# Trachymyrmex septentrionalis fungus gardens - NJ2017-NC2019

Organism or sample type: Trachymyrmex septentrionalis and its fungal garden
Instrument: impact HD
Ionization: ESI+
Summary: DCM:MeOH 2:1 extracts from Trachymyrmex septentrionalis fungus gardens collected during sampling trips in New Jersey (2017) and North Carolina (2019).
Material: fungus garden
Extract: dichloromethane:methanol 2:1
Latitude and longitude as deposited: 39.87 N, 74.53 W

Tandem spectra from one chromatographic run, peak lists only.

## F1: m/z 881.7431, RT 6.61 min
119.059[11%]; 441.368[100%]; 442.370[32%]; 443.374[7%]; 575.264[7%]; 689.246[6%]; 767.292[10%]; 768.299[5%]; 807.324[8%]; 879.563[5%]

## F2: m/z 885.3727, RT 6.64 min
119.060[22%]; 441.367[100%]; 442.371[51%]; 443.375[9%]; 515.241[10%]; 575.264[25%]; 576.266[9%]; 649.213[12%]; 650.219[4%]; 689.247[11%]; 690.247[4%]; 767.293[18%]; 768.296[9%]; 807.324[15%]; 808.329[9%]; 883.586[9%]; 885.372[37%]

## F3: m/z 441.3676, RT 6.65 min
95.057[8%]; 109.074[8%]; 121.075[8%]; 123.091[6%]; 135.093[10%]; 137.109[5%]; 149.074[16%]; 149.109[6%]; 175.129[6%]; 177.144[6%]; 189.145[9%]; 191.161[8%]; 215.163[6%]; 233.175[12%]; 287.225[22%]; 301.204[5%]; 439.352[97%]; 441.368[100%]

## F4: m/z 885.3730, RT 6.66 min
119.059[47%]; 439.354[8%]; 441.368[9%]; 455.097[7%]; 473.234[8%]; 515.241[26%]; 575.265[100%]; 576.270[35%]; 649.213[16%]; 689.246[23%]; 767.293[36%]; 768.294[21%]; 807.323[24%]; 808.330[13%]; 881.578[8%]; 882.585[11%]; 883.582[26%]; 885.372[60%]

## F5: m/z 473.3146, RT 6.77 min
249.053[25%]; 305.119[56%]; 306.122[12%]; 361.185[100%]; 362.188[22%]; 417.250[13%]; 418.253[4%]; 471.339[7%]

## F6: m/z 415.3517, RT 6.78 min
81.039[7%]; 95.056[13%]; 107.059[10%]; 119.058[11%]; 133.077[10%]; 135.092[10%]; 145.080[11%]; 157.081[10%]; 159.096[17%]; 163.090[7%]; 175.093[16%]; 379.327[11%]; 397.342[22%]; 398.347[11%]; 412.389[12%]; 413.260[13%]; 413.388[10%]; 415.351[100%]

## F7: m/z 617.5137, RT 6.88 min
95.056[7%]; 183.118[8%]; 289.931[9%]; 331.944[9%]; 351.952[7%]; 393.964[26%]; 413.970[13%]; 415.967[14%]; 455.984[22%]; 475.991[21%]; 477.983[41%]; 505.415[9%]; 525.465[12%]; 540.003[100%]; 558.015[29%]; 599.505[15%]; 615.492[8%]; 617.513[74%]

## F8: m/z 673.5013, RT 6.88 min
151.088[1%]; 184.054[1%]; 319.214[12%]; 320.217[3%]; 321.230[3%]; 322.230[1%]; 337.266[1%]; 375.243[6%]; 376.246[2%]; 377.259[3%]; 378.260[1%]; 467.366[1%]; 670.476[2%]; 671.486[8%]; 673.502[100%]

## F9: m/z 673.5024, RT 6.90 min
319.214[14%]; 320.217[3%]; 321.227[1%]; 337.261[1%]; 375.243[8%]; 376.247[2%]; 377.257[3%]; 670.471[1%]; 671.486[17%]; 673.502[100%]

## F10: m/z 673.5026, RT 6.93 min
319.214[18%]; 320.216[4%]; 375.244[11%]; 376.248[3%]; 377.256[2%]; 671.486[47%]; 673.502[100%]

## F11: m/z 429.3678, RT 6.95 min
81.039[7%]; 95.056[12%]; 109.074[8%]; 121.075[5%]; 123.091[6%]; 133.077[6%]; 135.093[7%]; 145.079[8%]; 147.094[8%]; 157.079[9%]; 159.095[11%]; 163.091[5%]; 173.113[5%]; 175.092[18%]; 393.344[11%]; 411.356[24%]; 412.360[8%]; 429.367[100%]

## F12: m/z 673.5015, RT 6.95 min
319.214[20%]; 320.216[5%]; 375.242[16%]; 671.486[100%]; 673.501[61%]

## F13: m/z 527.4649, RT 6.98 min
95.057[17%]; 97.073[12%]; 109.074[18%]; 121.077[15%]; 123.091[18%]; 135.093[37%]; 137.108[12%]; 149.110[33%]; 153.105[16%]; 163.127[24%]; 167.123[12%]; 219.193[51%]; 237.206[100%]; 238.211[18%]; 473.431[17%]; 491.445[17%]; 524.576[13%]; 525.576[12%]

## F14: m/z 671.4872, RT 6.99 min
109.074[2%]; 121.075[1%]; 147.095[1%]; 153.106[1%]; 155.086[1%]; 183.118[1%]; 195.086[1%]; 279.217[1%]; 319.214[12%]; 320.216[2%]; 353.268[1%]; 375.244[12%]; 376.247[3%]; 377.253[1%]; 411.355[2%]; 668.465[1%]; 669.472[3%]; 671.487[100%]

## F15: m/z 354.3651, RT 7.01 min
102.063[2%]; 284.283[47%]; 285.286[6%]; 354.365[100%]

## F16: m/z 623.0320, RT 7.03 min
269.924[4%]; 289.932[8%]; 290.917[5%]; 329.948[5%]; 331.944[12%]; 351.951[9%]; 393.964[20%]; 413.972[14%]; 415.968[13%]; 455.982[18%]; 457.979[6%]; 475.990[20%]; 477.985[36%]; 478.989[5%]; 540.004[95%]; 541.007[10%]; 558.015[36%]; 623.032[100%]

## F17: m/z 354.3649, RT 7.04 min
102.064[2%]; 284.283[47%]; 285.288[7%]; 354.365[100%]

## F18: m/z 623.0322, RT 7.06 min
287.935[5%]; 289.932[6%]; 329.948[5%]; 331.944[14%]; 351.951[8%]; 352.938[4%]; 353.949[5%]; 393.964[22%]; 413.971[13%]; 415.966[15%]; 455.983[20%]; 457.981[6%]; 475.990[26%]; 477.985[39%]; 540.004[98%]; 541.008[11%]; 558.016[34%]; 623.032[100%]

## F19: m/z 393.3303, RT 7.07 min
81.002[6%]; 85.071[5%]; 109.002[40%]; 109.074[7%]; 115.011[6%]; 127.014[100%]; 128.018[10%]; 141.031[9%]; 155.050[5%]; 169.065[10%]; 183.082[11%]; 197.100[13%]; 211.117[11%]; 225.133[9%]; 239.150[8%]; 253.164[7%]; 267.184[8%]; 393.325[8%]

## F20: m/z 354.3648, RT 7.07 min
88.046[3%]; 102.065[2%]; 284.283[45%]; 285.287[5%]; 352.348[2%]; 354.365[100%]

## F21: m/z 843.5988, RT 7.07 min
184.053[2%]; 227.110[2%]; 319.213[3%]; 321.230[1%]; 529.350[1%]; 545.345[9%]; 546.346[3%]; 547.360[9%]; 548.364[2%]; 655.491[5%]; 656.493[2%]; 657.508[2%]; 825.586[3%]; 827.606[3%]; 828.606[2%]; 840.578[5%]; 841.584[31%]; 843.599[100%]

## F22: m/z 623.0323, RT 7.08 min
269.925[4%]; 289.932[6%]; 331.943[10%]; 351.953[7%]; 353.945[5%]; 373.956[4%]; 393.964[21%]; 395.961[4%]; 413.970[14%]; 415.965[12%]; 455.983[17%]; 457.978[6%]; 475.990[19%]; 477.985[36%]; 540.004[94%]; 541.004[9%]; 558.014[28%]; 623.032[100%]

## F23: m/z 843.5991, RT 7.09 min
184.054[3%]; 319.214[5%]; 545.342[9%]; 546.346[3%]; 547.358[7%]; 548.363[2%]; 655.491[5%]; 656.492[2%]; 657.501[2%]; 825.583[2%]; 827.605[2%]; 840.570[4%]; 841.584[42%]; 843.598[100%]

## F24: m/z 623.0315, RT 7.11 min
269.924[5%]; 289.931[6%]; 331.945[11%]; 333.940[5%]; 351.951[9%]; 353.946[5%]; 393.964[22%]; 413.970[15%]; 415.968[13%]; 455.982[19%]; 457.980[6%]; 475.989[23%]; 477.985[34%]; 478.981[5%]; 540.004[94%]; 541.004[10%]; 558.014[30%]; 623.031[100%]

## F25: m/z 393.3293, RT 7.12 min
109.001[45%]; 115.012[8%]; 127.014[100%]; 128.018[9%]; 141.033[9%]; 147.093[8%]; 155.047[7%]; 159.095[8%]; 169.065[10%]; 183.081[17%]; 197.100[12%]; 211.117[7%]; 225.131[8%]; 239.149[11%]; 253.168[6%]; 267.179[7%]; 295.212[6%]; 323.249[6%]

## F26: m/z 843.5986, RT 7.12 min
184.053[4%]; 319.215[4%]; 545.345[14%]; 546.343[4%]; 547.360[7%]; 655.492[5%]; 840.565[5%]; 841.583[70%]; 843.599[100%]

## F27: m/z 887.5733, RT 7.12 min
515.242[11%]; 547.266[4%]; 575.265[43%]; 576.268[17%]; 577.274[4%]; 869.560[5%]; 884.617[5%]; 885.559[100%]; 887.571[48%]

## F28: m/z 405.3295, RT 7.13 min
139.015[100%]; 140.019[7%]; 402.403[10%]; 403.408[4%]

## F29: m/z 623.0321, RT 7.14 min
125.967[4%]; 287.935[5%]; 289.932[5%]; 331.944[12%]; 333.942[4%]; 351.951[8%]; 353.949[5%]; 393.963[20%]; 413.970[15%]; 415.966[13%]; 455.983[17%]; 457.980[8%]; 475.991[20%]; 477.986[39%]; 540.004[92%]; 541.006[11%]; 558.016[31%]; 623.032[100%]

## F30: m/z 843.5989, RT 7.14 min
319.216[7%]; 545.341[17%]; 546.347[4%]; 653.479[6%]; 655.494[5%]; 840.568[9%]; 841.584[100%]; 843.597[75%]

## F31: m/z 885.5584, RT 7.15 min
473.228[4%]; 487.249[2%]; 515.243[10%]; 516.246[3%]; 547.268[5%]; 548.271[3%]; 575.265[45%]; 576.268[14%]; 577.271[2%]; 593.277[2%]; 609.269[5%]; 825.528[3%]; 869.567[5%]; 870.575[2%]; 881.611[3%]; 882.631[3%]; 883.622[17%]; 885.557[100%]

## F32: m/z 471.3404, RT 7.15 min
83.053[4%]; 97.072[5%]; 109.073[5%]; 133.076[5%]; 175.094[4%]; 203.014[7%]; 205.030[88%]; 206.034[7%]; 215.127[4%]; 393.342[4%]; 411.357[13%]; 412.363[6%]; 429.365[10%]; 468.453[9%]; 469.314[20%]; 469.363[6%]; 471.339[100%]

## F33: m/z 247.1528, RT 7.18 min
107.032[7%]; 124.062[100%]; 148.065[28%]; 165.092[15%]

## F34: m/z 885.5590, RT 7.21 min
515.240[4%]; 547.273[3%]; 548.274[3%]; 575.265[20%]; 576.267[7%]; 585.375[3%]; 593.278[2%]; 609.272[2%]; 657.493[2%]; 825.528[3%]; 827.550[2%]; 869.567[2%]; 881.614[6%]; 882.617[11%]; 883.629[33%]; 885.556[100%]

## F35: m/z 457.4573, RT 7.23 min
67.020[11%]; 81.039[35%]; 83.056[10%]; 85.070[7%]; 95.057[100%]; 96.059[11%]; 97.072[12%]; 109.074[59%]; 111.090[9%]; 113.069[12%]; 123.091[33%]; 137.109[25%]; 151.126[11%]; 403.422[27%]; 411.359[21%]; 421.433[16%]; 454.435[7%]; 455.329[9%]

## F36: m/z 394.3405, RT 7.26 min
81.038[1%]; 95.057[2%]; 97.074[1%]; 105.040[1%]; 109.073[2%]; 123.091[2%]; 131.061[1%]; 134.072[14%]; 135.075[1%]; 135.092[1%]; 145.079[1%]; 147.096[2%]; 157.079[1%]; 159.095[2%]; 322.244[4%]; 323.251[4%]; 392.336[1%]; 394.340[100%]

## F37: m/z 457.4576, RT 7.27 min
67.021[14%]; 69.037[6%]; 81.039[34%]; 83.055[15%]; 95.056[100%]; 96.060[10%]; 97.072[16%]; 109.074[51%]; 110.077[6%]; 111.090[11%]; 113.069[14%]; 123.092[30%]; 137.109[19%]; 151.126[8%]; 403.421[19%]; 404.428[7%]; 411.355[7%]; 421.434[8%]

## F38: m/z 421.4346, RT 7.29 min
95.057[8%]; 109.074[8%]; 135.093[5%]; 141.032[4%]; 153.032[100%]; 154.035[10%]; 419.341[13%]

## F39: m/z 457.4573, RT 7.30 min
69.037[8%]; 81.039[36%]; 83.055[9%]; 95.056[100%]; 96.059[13%]; 97.072[14%]; 109.074[56%]; 111.090[13%]; 113.070[9%]; 123.091[26%]; 137.109[23%]; 151.126[8%]; 403.423[23%]; 404.428[5%]; 411.358[10%]; 421.435[5%]; 454.437[4%]; 455.327[5%]

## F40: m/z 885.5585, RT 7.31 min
437.187[2%]; 515.245[2%]; 516.245[1%]; 547.270[4%]; 548.279[1%]; 575.264[11%]; 576.265[4%]; 585.378[1%]; 593.277[2%]; 608.262[1%]; 825.541[2%]; 826.541[2%]; 827.558[2%]; 828.550[1%]; 881.614[7%]; 882.617[10%]; 883.631[8%]; 885.557[100%]

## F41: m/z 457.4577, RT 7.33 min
67.021[14%]; 69.037[8%]; 81.039[40%]; 83.055[13%]; 93.041[7%]; 95.056[100%]; 96.060[9%]; 97.072[25%]; 109.074[52%]; 110.079[7%]; 111.090[14%]; 113.069[11%]; 123.091[26%]; 137.109[20%]; 151.125[12%]; 403.422[19%]; 404.423[6%]; 421.434[8%]

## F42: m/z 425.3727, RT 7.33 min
95.056[38%]; 107.059[37%]; 109.073[63%]; 119.061[29%]; 121.076[46%]; 123.092[32%]; 133.078[28%]; 135.092[36%]; 147.095[40%]; 149.110[46%]; 163.125[27%]; 165.070[100%]; 189.145[38%]; 191.161[38%]; 203.163[49%]; 205.179[40%]; 423.358[42%]; 425.370[41%]

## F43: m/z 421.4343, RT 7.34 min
93.040[4%]; 95.057[12%]; 107.058[7%]; 109.074[12%]; 123.092[7%]; 125.036[6%]; 135.092[8%]; 137.109[8%]; 141.031[5%]; 149.110[6%]; 151.127[5%]; 153.032[100%]; 154.036[14%]; 163.127[5%]; 175.128[6%]; 189.143[6%]; 205.176[5%]; 419.343[9%]

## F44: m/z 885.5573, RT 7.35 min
437.186[3%]; 438.196[1%]; 515.248[2%]; 547.272[5%]; 548.265[1%]; 575.265[15%]; 576.270[5%]; 577.267[1%]; 593.271[2%]; 825.534[4%]; 826.531[3%]; 827.558[2%]; 828.562[1%]; 881.609[3%]; 882.626[4%]; 882.695[1%]; 883.622[8%]; 885.559[100%]

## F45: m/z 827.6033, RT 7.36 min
109.073[2%]; 319.215[5%]; 320.213[2%]; 321.231[2%]; 491.370[2%]; 529.347[7%]; 530.354[3%]; 531.362[17%]; 532.367[4%]; 653.470[2%]; 655.493[6%]; 656.491[3%]; 657.499[3%]; 658.514[2%]; 823.577[2%]; 824.578[5%]; 825.589[23%]; 827.604[100%]

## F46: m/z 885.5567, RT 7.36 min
437.190[2%]; 515.241[3%]; 547.269[6%]; 548.270[2%]; 575.267[17%]; 576.266[5%]; 592.273[1%]; 609.265[1%]; 722.626[1%]; 825.536[5%]; 826.531[1%]; 827.556[3%]; 828.563[1%]; 828.611[1%]; 881.620[3%]; 882.620[6%]; 883.628[8%]; 885.558[100%]

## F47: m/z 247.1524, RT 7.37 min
83.030[4%]; 107.032[13%]; 124.062[100%]; 125.063[6%]; 148.063[18%]; 165.092[8%]

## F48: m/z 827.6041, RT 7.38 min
109.074[2%]; 155.087[1%]; 319.215[6%]; 320.217[2%]; 507.361[2%]; 529.348[15%]; 530.353[4%]; 531.363[11%]; 532.365[4%]; 653.480[2%]; 655.489[7%]; 656.495[3%]; 657.510[2%]; 658.509[2%]; 824.574[2%]; 825.587[31%]; 827.604[100%]

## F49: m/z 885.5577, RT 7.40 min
437.186[2%]; 515.235[4%]; 547.263[5%]; 548.266[2%]; 575.267[25%]; 576.264[8%]; 577.269[2%]; 587.390[2%]; 591.260[2%]; 593.275[4%]; 722.628[2%]; 825.545[2%]; 827.550[2%]; 881.616[3%]; 881.707[2%]; 882.611[4%]; 883.616[8%]; 885.556[100%]

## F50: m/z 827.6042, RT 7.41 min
319.213[6%]; 529.349[16%]; 530.349[5%]; 531.363[7%]; 532.368[3%]; 653.479[3%]; 655.493[5%]; 656.496[2%]; 824.578[2%]; 825.589[48%]; 827.603[100%]

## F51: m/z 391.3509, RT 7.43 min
79.022[9%]; 97.036[7%]; 125.034[100%]; 139.052[22%]; 145.078[6%]; 149.108[9%]; 153.070[14%]; 167.085[16%]; 168.088[6%]; 181.104[6%]; 195.120[12%]; 251.187[11%]; 265.205[7%]; 330.311[16%]; 354.364[9%]; 358.300[7%]; 389.226[7%]; 391.349[62%]

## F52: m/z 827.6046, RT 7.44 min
319.214[9%]; 529.347[21%]; 530.351[7%]; 531.367[8%]; 653.478[7%]; 655.492[6%]; 825.590[100%]; 827.603[90%]

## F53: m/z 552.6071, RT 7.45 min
262.239[13%]; 296.320[52%]; 297.324[11%]; 298.337[5%]; 300.316[6%]; 534.596[7%]; 550.626[86%]; 552.607[100%]

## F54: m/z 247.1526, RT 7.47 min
83.031[5%]; 107.032[6%]; 124.062[100%]; 125.064[10%]; 148.063[24%]; 149.071[5%]; 165.092[8%]; 189.095[5%]

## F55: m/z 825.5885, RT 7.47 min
107.058[2%]; 133.077[2%]; 159.095[2%]; 184.055[3%]; 243.196[2%]; 257.125[2%]; 319.215[3%]; 507.381[2%]; 529.348[12%]; 530.351[5%]; 531.361[4%]; 532.383[2%]; 648.598[2%]; 653.475[3%]; 654.481[3%]; 822.621[3%]; 823.575[10%]; 825.588[100%]

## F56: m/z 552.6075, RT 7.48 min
262.240[13%]; 296.319[46%]; 297.324[12%]; 298.330[5%]; 300.317[5%]; 534.593[9%]; 535.595[5%]; 549.450[4%]; 550.451[4%]; 550.627[90%]; 552.605[100%]

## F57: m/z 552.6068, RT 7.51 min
262.238[9%]; 296.320[58%]; 297.325[14%]; 300.313[8%]; 324.353[4%]; 534.601[6%]; 535.594[4%]; 550.627[86%]; 552.607[100%]

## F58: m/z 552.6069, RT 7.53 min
262.240[8%]; 296.319[53%]; 297.324[13%]; 298.332[4%]; 300.315[8%]; 534.593[8%]; 535.598[5%]; 550.626[86%]; 552.608[100%]

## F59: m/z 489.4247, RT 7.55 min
428.311[5%]; 429.317[2%]; 460.337[2%]; 486.393[2%]; 487.409[35%]; 489.424[100%]

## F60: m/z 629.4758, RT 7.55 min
109.075[1%]; 142.097[1%]; 175.092[1%]; 284.997[1%]; 313.264[2%]; 317.198[13%]; 318.202[2%]; 319.214[3%]; 355.062[3%]; 373.230[8%]; 374.235[1%]; 375.248[1%]; 395.356[1%]; 610.478[1%]; 626.475[3%]; 627.455[3%]; 627.496[4%]; 629.475[100%]

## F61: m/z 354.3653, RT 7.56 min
95.056[3%]; 102.064[6%]; 116.080[4%]; 256.249[4%]; 354.364[100%]

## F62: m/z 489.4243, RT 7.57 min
487.409[33%]; 489.424[100%]

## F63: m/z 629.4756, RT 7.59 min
109.075[1%]; 123.018[1%]; 159.096[1%]; 163.090[1%]; 195.087[1%]; 247.175[1%]; 313.262[4%]; 317.197[10%]; 318.205[3%]; 319.214[5%]; 355.058[2%]; 373.227[6%]; 374.225[2%]; 375.237[2%]; 433.296[1%]; 626.500[2%]; 627.497[4%]; 629.476[100%]

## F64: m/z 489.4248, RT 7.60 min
487.409[36%]; 489.425[100%]

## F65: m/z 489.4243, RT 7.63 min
487.408[39%]; 489.424[100%]

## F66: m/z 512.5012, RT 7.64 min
95.057[41%]; 111.090[36%]; 121.075[29%]; 135.092[32%]; 149.110[32%]; 180.156[100%]; 181.157[22%]; 198.168[31%]; 208.188[62%]; 256.251[70%]; 283.251[78%]; 431.416[52%]; 481.360[81%]; 482.361[38%]; 509.394[28%]; 510.430[39%]; 510.487[24%]; 512.494[80%]

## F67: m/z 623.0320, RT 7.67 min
269.925[4%]; 289.931[6%]; 291.928[4%]; 331.945[8%]; 351.952[7%]; 393.965[17%]; 395.959[4%]; 413.971[14%]; 415.966[13%]; 455.982[14%]; 457.979[5%]; 475.990[19%]; 477.986[34%]; 478.984[6%]; 540.003[90%]; 541.006[12%]; 558.016[25%]; 623.032[100%]

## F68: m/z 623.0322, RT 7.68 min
125.967[4%]; 287.936[6%]; 289.934[6%]; 290.916[5%]; 331.944[12%]; 351.953[9%]; 353.945[5%]; 393.964[23%]; 413.972[17%]; 415.966[16%]; 455.985[27%]; 457.978[8%]; 475.988[21%]; 477.985[40%]; 540.004[95%]; 541.007[13%]; 558.016[32%]; 623.033[100%]

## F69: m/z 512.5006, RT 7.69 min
95.056[20%]; 97.072[10%]; 135.094[12%]; 180.154[30%]; 256.249[56%]; 283.251[38%]; 284.256[11%]; 432.453[9%]; 481.362[46%]; 482.365[9%]; 483.378[100%]; 484.385[31%]; 509.396[10%]; 509.583[10%]; 510.409[9%]; 510.449[9%]; 510.498[10%]; 512.503[49%]

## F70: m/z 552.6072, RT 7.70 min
264.257[6%]; 282.271[4%]; 296.320[52%]; 297.324[10%]; 300.316[5%]; 534.592[5%]; 535.598[6%]; 550.490[4%]; 550.627[92%]; 552.606[100%]

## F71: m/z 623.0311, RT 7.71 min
289.931[5%]; 331.946[8%]; 351.950[6%]; 373.959[4%]; 393.964[16%]; 413.970[10%]; 415.965[9%]; 455.982[17%]; 457.982[4%]; 475.989[19%]; 477.986[29%]; 540.004[79%]; 541.008[9%]; 558.018[24%]; 623.032[100%]

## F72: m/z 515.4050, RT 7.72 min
256.250[5%]; 283.252[4%]; 481.361[3%]; 483.377[55%]; 484.380[21%]; 485.385[4%]; 512.496[2%]; 513.388[4%]; 515.404[100%]

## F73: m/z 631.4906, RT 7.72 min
313.266[4%]; 319.213[9%]; 321.232[3%]; 375.241[3%]; 628.490[3%]; 629.374[45%]; 629.472[7%]; 629.514[5%]; 629.578[2%]; 631.490[100%]

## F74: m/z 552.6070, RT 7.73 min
252.257[3%]; 264.256[9%]; 265.258[3%]; 282.267[4%]; 296.320[51%]; 297.324[11%]; 300.313[4%]; 515.405[8%]; 534.593[8%]; 535.595[5%]; 550.629[80%]; 552.607[100%]
